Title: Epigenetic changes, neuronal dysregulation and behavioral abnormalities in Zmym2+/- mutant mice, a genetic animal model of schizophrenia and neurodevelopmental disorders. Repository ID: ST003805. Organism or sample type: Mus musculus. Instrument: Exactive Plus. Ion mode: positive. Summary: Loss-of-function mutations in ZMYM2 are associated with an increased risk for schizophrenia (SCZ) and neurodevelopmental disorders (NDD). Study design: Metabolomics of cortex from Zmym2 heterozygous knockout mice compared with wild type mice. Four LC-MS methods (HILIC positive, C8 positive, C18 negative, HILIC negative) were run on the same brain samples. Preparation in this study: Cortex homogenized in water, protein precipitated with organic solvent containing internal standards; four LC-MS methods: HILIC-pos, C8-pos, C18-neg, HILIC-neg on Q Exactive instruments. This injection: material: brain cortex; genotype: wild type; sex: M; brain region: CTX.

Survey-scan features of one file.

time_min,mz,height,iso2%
5.39,523.221,2.6e5,-
5.39,405.298,2.0e5,-
5.39,245.132,1.2e5,-
5.39,413.327,1.1e5,-
5.39,371.327,1.1e5,-
5.39,313.309,8.3e4,-
5.40,355.284,3.1e5,-
5.40,353.295,2.9e5,-
5.40,584.473,2.6e5,-
5.40,444.368,2.0e5,-
5.40,278.233,1.9e5,-
5.40,269.248,1.5e5,-
5.40,503.371,1.3e5,-
5.40,272.295,1.2e5,-
5.40,517.205,9.8e4,-
5.40,269.211,8.5e4,-
5.40,230.248,7.7e4,-
5.40,339.346,7.3e4,-
5.40,353.284,4.6e5,-
5.40,339.289,2.3e5,-
5.40,476.358,1.5e5,-
5.40,302.305,1.3e5,-
5.40,384.319,1.2e5,-
5.41,358.368,3.7e5,-
5.41,400.342,1.7e5,-
5.41,556.421,9.5e4,-
5.41,314.341,7.2e4,-
5.41,540.447,3.4e5,-
5.41,408.368,3.4e5,-
5.41,414.358,2.5e5,-
5.41,383.315,2.4e5,-
5.41,453.398,1.2e5,-
5.41,272.259,1.0e5,-
5.41,496.203,8.9e4,-
5.41,640.478,7.7e4,-
5.42,496.421,2.8e5,-
5.42,373.211,2.2e5,-
5.42,320.316,1.7e5,-
5.42,458.189,7.5e4,-
5.42,303.289,4.0e5,-
